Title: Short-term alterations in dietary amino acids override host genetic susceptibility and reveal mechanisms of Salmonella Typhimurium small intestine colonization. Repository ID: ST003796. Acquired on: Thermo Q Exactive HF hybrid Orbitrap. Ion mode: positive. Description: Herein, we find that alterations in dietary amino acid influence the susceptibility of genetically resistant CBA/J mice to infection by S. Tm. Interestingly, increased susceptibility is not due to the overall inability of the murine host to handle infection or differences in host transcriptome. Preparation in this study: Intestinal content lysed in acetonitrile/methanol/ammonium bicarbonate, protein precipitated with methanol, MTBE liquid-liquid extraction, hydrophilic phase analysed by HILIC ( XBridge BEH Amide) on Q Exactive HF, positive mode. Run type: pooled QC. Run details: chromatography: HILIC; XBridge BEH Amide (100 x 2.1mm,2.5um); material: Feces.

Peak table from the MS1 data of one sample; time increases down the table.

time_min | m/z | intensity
3.09 | 873.434 | 3.9e5
3.09 | 358.143 | 2.4e6
3.09 | 133.328 | 2.2e6
3.09 | 1040.103 | 1.5e6
3.09 | 114.619 | 1.3e6
3.09 | 423.199 | 7.3e5
3.10 | 314.181 | 4.5e5
3.10 | 791.473 | 4.0e5
3.10 | 1049.117 | 4.0e5
3.11 | 1040.605 | 1.6e6
3.11 | 782.960 | 1.3e6
3.11 | 774.447 | 7.7e5
3.11 | 133.579 | 6.3e5
3.11 | 1033.092 | 6.1e5
3.11 | 129.070 | 4.0e5
3.11 | 366.154 | 3.8e5
3.11 | 482.273 | 1.6e6
3.11 | 516.345 | 5.0e5
3.11 | 337.253 | 5.0e5
3.11 | 283.107 | 4.5e5
3.11 | 359.146 | 4.3e5
3.12 | 518.304 | 2.9e6
3.12 | 126.022 | 1.7e6
3.12 | 533.414 | 4.1e5
3.12 | 500.285 | 1.4e6
3.12 | 773.944 | 1.2e6
3.12 | 519.299 | 9.6e5
3.12 | 790.971 | 4.8e5
3.13 | 91.055 | 5.9e5
3.13 | 159.117 | 6.7e5
3.13 | 530.316 | 4.8e5
3.13 | 158.154 | 4.6e5
3.14 | 534.366 | 4.9e5
3.15 | 482.285 | 1.9e6
3.15 | 129.072 | 4.3e5
3.15 | 1049.620 | 2.5e6
3.15 | 229.118 | 1.7e6
3.15 | 1041.106 | 1.3e6
3.15 | 559.342 | 1.1e6
3.15 | 744.409 | 4.1e5
3.15 | 781.449 | 3.8e5
3.16 | 652.337 | 1.1e6
3.16 | 501.287 | 5.1e5
3.16 | 270.155 | 4.6e5
3.16 | 253.128 | 4.4e5
3.17 | 1029.575 | 2.8e6
3.17 | 500.295 | 1.4e6
3.17 | 154.098 | 9.4e5
3.17 | 1047.605 | 4.7e5
3.17 | 782.457 | 1.4e6
3.17 | 533.264 | 9.0e5
3.18 | 536.455 | 6.5e5
3.18 | 530.224 | 6.2e5
3.18 | 143.086 | 4.1e5
3.18 | 232.154 | 2.7e6
3.18 | 118.123 | 5.8e5
3.19 | 515.287 | 2.1e6
3.19 | 1046.602 | 5.5e5
3.19 | 303.330 | 5.1e5
3.19 | 533.251 | 4.0e5
3.21 | 74.096 | 2.0e6
3.22 | 1027.559 | 4.8e5
3.22 | 104.107 | 4.0e5
3.23 | 760.478 | 7.8e5
3.23 | 435.261 | 5.3e5
3.24 | 547.341 | 2.2e6
3.24 | 407.239 | 5.2e5
3.24 | 362.211 | 5.2e5
3.24 | 360.213 | 4.5e5
3.25 | 139.050 | 1.0e6
3.25 | 300.155 | 7.6e5
3.25 | 548.344 | 7.5e5
3.26 | 321.112 | 2.4e6
3.26 | 313.155 | 6.2e5
3.26 | 209.102 | 6.9e5
3.26 | 415.292 | 4.7e5
3.26 | 148.061 | 4.4e5
3.28 | 203.103 | 4.1e5
3.28 | 458.202 | 1.3e6
3.29 | 434.171 | 6.0e5
3.29 | 297.123 | 6.1e5
3.30 | 268.104 | 2.3e6
3.31 | 74.096 | 2.9e6
3.32 | 546.193 | 6.5e5
3.32 | 378.239 | 9.1e5
3.32 | 358.245 | 7.9e5
3.32 | 471.203 | 6.0e5
3.33 | 114.089 | 5.9e5
3.33 | 767.458 | 4.1e5
3.33 | 114.072 | 1.7e6
3.33 | 114.058 | 7.1e5
3.33 | 114.077 | 4.9e5
3.35 | 228.129 | 2.8e6
3.35 | 462.234 | 7.0e5
3.35 | 136.048 | 4.5e5
3.36 | 102.128 | 5.4e5
3.36 | 228.122 | 6.6e5
3.37 | 530.297 | 2.2e6
3.37 | 742.417 | 1.7e6
3.37 | 449.276 | 5.2e5
3.37 | 539.323 | 2.2e6
3.37 | 512.268 | 1.8e6
3.38 | 74.096 | 2.7e6
3.38 | 94.065 | 1.5e6
3.38 | 116.070 | 1.3e6
3.38 | 113.758 | 1.0e6
3.38 | 114.376 | 1.0e6
3.38 | 466.135 | 7.2e5
3.39 | 137.046 | 2.8e6
3.39 | 265.155 | 4.8e5
3.40 | 366.152 | 2.5e6
3.40 | 445.113 | 1.3e6
3.41 | 447.092 | 2.5e6
3.41 | 114.075 | 6.8e5
3.42 | 769.364 | 1.1e6
3.42 | 92.037 | 8.1e5
3.43 | 630.361 | 2.5e6
3.43 | 174.149 | 9.6e5
3.44 | 530.214 | 7.0e5
3.44 | 302.196 | 4.0e5
3.44 | 342.239 | 1.0e6
3.44 | 771.381 | 1.0e6
3.44 | 166.072 | 7.8e5
3.44 | 770.368 | 6.2e5
3.45 | 330.239 | 1.6e6
3.45 | 533.264 | 8.9e5
3.46 | 261.090 | 1.2e6
3.46 | 331.242 | 3.8e5
3.48 | 538.281 | 1.3e6
3.48 | 516.336 | 4.9e5
3.49 | 530.215 | 1.4e6
3.49 | 536.464 | 1.2e6
3.49 | 560.340 | 6.6e5
3.49 | 768.384 | 5.1e5
3.49 | 1042.606 | 4.5e5
3.50 | 534.366 | 1.1e6
3.50 | 500.285 | 1.6e6
3.52 | 533.548 | 4.5e5
3.52 | 312.130 | 4.0e5
3.52 | 126.022 | 1.2e6
3.52 | 530.206 | 7.8e5
3.52 | 536.473 | 6.3e5
3.53 | 534.267 | 5.7e5
3.54 | 533.427 | 4.6e5
3.54 | 223.148 | 4.2e5
3.54 | 519.299 | 1.6e6
3.55 | 536.458 | 1.9e6
3.55 | 105.070 | 9.7e5
3.55 | 133.101 | 4.2e5
3.55 | 533.250 | 1.1e6
3.55 | 307.096 | 3.8e5
3.56 | 500.285 | 1.8e6
3.56 | 95.086 | 4.1e5
3.57 | 533.224 | 5.9e5
3.60 | 279.170 | 1.0e6
3.60 | 174.124 | 6.8e5
3.60 | 533.560 | 5.3e5
3.61 | 533.264 | 2.2e6
3.61 | 534.290 | 1.4e6
3.61 | 157.101 | 1.3e6
3.61 | 169.101 | 8.5e5
3.61 | 536.475 | 6.9e5
3.61 | 1036.596 | 5.2e5
3.61 | 114.733 | 3.9e5
3.62 | 516.335 | 6.3e5
3.62 | 131.086 | 6.1e5
3.62 | 501.287 | 8.6e5
3.62 | 213.164 | 5.5e5
3.62 | 538.331 | 4.5e5
3.62 | 175.148 | 4.4e5
3.63 | 533.237 | 1.0e6
3.63 | 156.093 | 4.1e5
3.63 | 1042.606 | 6.2e5
3.64 | 559.343 | 1.3e6
3.65 | 145.101 | 8.6e5
3.66 | 531.215 | 5.9e5
3.66 | 533.387 | 2.7e6
3.66 | 128.062 | 1.0e6
3.67 | 209.133 | 2.7e6
3.67 | 530.200 | 6.3e5
3.67 | 533.400 | 1.3e6
3.67 | 91.055 | 9.3e5
3.67 | 179.086 | 5.5e5
3.67 | 129.075 | 4.1e5
3.68 | 537.327 | 2.2e6
3.68 | 515.316 | 1.4e6
3.68 | 1042.106 | 1.2e6
3.68 | 171.117 | 9.5e5
3.68 | 1035.595 | 1.8e6
3.68 | 227.143 | 1.4e6
3.68 | 143.086 | 9.5e5
3.68 | 319.242 | 7.7e5
3.68 | 114.621 | 7.0e5
3.68 | 208.064 | 7.0e5
3.68 | 197.133 | 4.9e5
3.68 | 225.164 | 4.5e5
3.68 | 530.222 | 1.8e6
3.68 | 1033.093 | 1.1e6
3.68 | 263.142 | 8.2e5
3.68 | 537.470 | 5.0e5
